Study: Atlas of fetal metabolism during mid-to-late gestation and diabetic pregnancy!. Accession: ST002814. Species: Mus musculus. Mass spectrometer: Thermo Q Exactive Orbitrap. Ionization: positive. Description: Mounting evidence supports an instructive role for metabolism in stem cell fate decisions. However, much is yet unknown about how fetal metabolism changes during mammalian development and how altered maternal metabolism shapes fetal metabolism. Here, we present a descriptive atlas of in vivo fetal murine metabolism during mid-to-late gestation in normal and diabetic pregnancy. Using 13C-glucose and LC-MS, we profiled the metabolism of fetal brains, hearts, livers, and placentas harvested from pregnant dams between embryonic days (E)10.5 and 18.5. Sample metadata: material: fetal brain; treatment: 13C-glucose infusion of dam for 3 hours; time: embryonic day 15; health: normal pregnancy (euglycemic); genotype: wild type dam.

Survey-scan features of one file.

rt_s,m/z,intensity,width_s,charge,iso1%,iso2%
1522,212.127,1.9e4,29,-,-,-
1522,212.064,1.5e4,43,-,-,-
1522,171.171,1.5e4,79,-,-,-
1522,239.128,5.7e3,240,-,-,-
1522,139.086,4.0e3,54,-,-,-
1522,344.033,4.0e3,72,-,-,-
1522,208.127,3.8e3,75,-,-,-
1522,196.117,3.6e3,54,-,-,-
1526,230.247,6.1e4,40,1,14,-
1526,212.014,3.2e4,15,-,-,-
1526,212.173,2.5e4,36,-,-,-
1526,212.074,9.2e3,137,-,-,-
1526,409.243,7.8e3,219,-,-,-
1526,171.120,7.1e3,192,-,-,-
1526,219.195,4.9e3,197,-,-,-
1526,223.168,4.5e3,164,-,-,-
1526,229.126,4.4e3,144,-,-,-
1526,240.135,4.1e3,94,-,-,-
1526,138.091,4.1e3,101,-,-,-
1526,331.185,3.8e3,68,-,-,-
1526,241.179,3.8e3,79,-,-,-
1526,239.041,3.7e3,47,-,-,-
1526,126.074,3.6e3,72,-,-,-
1530,171.053,9.5e3,101,-,-,-
1530,294.132,4.6e3,111,-,-,-
1530,324.143,4.3e3,200,-,-,-
1530,231.158,4.0e3,158,-,-,-
1533,268.103,4.5e3,32,-,-,-
1533,170.081,4.2e3,40,-,-,-
1533,287.221,3.8e3,83,-,-,-
1533,410.183,3.7e3,43,-,-,-
1537,304.299,1.3e4,50,-,-,-
1537,253.147,4.1e3,87,-,-,-
1537,346.031,3.8e3,43,-,-,-
1537,237.185,3.6e3,54,-,-,-
1544,171.105,6.8e3,111,-,-,-
1544,117.091,3.9e3,75,-,-,-
1544,269.210,3.7e3,32,-,-,-
1548,171.120,7.3e3,54,-,-,-
1548,159.149,7.2e3,254,-,-,-
1548,247.226,4.1e3,169,-,-,-
1548,164.136,4.0e3,75,-,-,-
1551,202.216,2.4e4,40,-,-,-
1551,192.138,3.7e3,61,-,-,-
1555,155.070,4.1e3,58,-,-,-
1555,167.081,4.1e3,119,-,-,-
1555,215.138,3.8e3,74,-,-,-
1559,212.010,2.6e4,32,-,-,-
1559,490.978,5.0e3,43,-,-,-
1559,240.135,4.4e3,67,-,-,-
1559,347.195,3.6e3,36,-,-,-
1562,212.177,4.7e4,47,-,-,-
1562,212.118,9.9e3,65,-,-,-
1562,228.268,8.6e3,72,-,-,-
1566,212.131,2.0e4,14,-,-,-
1566,245.210,4.1e3,211,-,-,-
1566,234.090,3.7e3,36,-,-,-
1566,138.091,3.6e3,50,-,-,-
1570,343.204,4.7e3,139,-,-,-
1570,341.217,4.2e3,114,-,-,-
1570,240.122,3.9e3,100,-,-,-
1570,230.130,3.8e3,32,-,-,-
1570,242.175,3.6e3,64,-,-,-
1580,214.252,5.8e3,154,-,-,-
1580,215.102,4.2e3,68,-,-,-
1580,119.086,3.8e3,39,-,-,-
1583,212.013,3.8e4,18,-,-,-
1583,194.154,6.9e3,68,-,-,-
1583,116.107,4.4e3,196,-,-,-
1583,179.106,4.1e3,232,-,-,-
1583,239.040,3.9e3,35,-,-,-
1587,112.051,3.9e3,124,-,-,-
1587,141.066,3.7e3,32,-,-,-
1590,170.081,4.3e3,50,-,-,-
1590,278.084,3.9e3,64,-,-,-
1590,299.159,3.8e3,50,-,-,-
1594,200.237,7.5e3,114,-,-,-
1594,239.148,6.8e3,226,-,-,-
1594,194.129,4.0e3,42,-,-,-
1598,174.185,4.7e3,32,-,-,-
1598,287.221,4.1e3,60,-,-,-
1598,278.210,4.0e3,28,-,-,-
1598,254.149,4.0e3,151,-,-,-
1601,224.091,4.8e3,212,-,-,-
1601,422.183,4.8e3,107,-,-,-
1601,213.195,4.7e3,57,-,-,-
1601,570.456,4.2e3,21,-,-,-
1601,204.086,3.7e3,28,-,-,-
1605,171.088,9.9e3,131,-,-,-
1608,186.221,3.5e4,157,-,-,-
1608,212.126,2.4e4,25,-,-,-
1608,214.216,5.8e3,57,-,-,-
1608,309.180,4.2e3,92,-,-,-
1608,157.133,4.2e3,132,-,-,-
1612,158.190,3.1e4,77,-,-,-
1619,212.175,5.0e4,49,-,-,-
1619,212.108,9.6e3,204,-,-,-
1619,380.336,4.6e3,89,-,-,-
1619,153.050,3.8e3,49,-,-,-
1622,187.224,5.2e3,114,-,-,-
1622,171.102,4.1e3,28,-,-,-
1622,238.199,4.1e3,102,-,-,-
1622,78.956,3.6e3,25,-,-,-
1626,174.149,3.9e3,35,-,-,-
1630,212.129,4.2e4,56,-,-,-
1630,212.064,2.7e4,28,-,-,-
1630,212.069,6.4e3,32,-,-,-
1630,104.083,5.6e3,39,-,-,-
1630,171.106,5.3e3,35,-,-,-
1630,241.179,4.6e3,35,-,-,-
1630,326.206,4.1e3,28,-,-,-
1633,452.393,5.1e3,225,-,-,-
1633,141.051,4.4e3,31,-,-,-
1640,219.195,5.1e3,35,-,-,-
1647,212.091,7.6e4,39,-,-,-
1647,180.113,4.0e3,32,-,-,-
1647,294.133,4.0e3,32,-,-,-
1654,192.138,4.0e3,70,-,-,-
1654,155.070,3.8e3,21,-,-,-
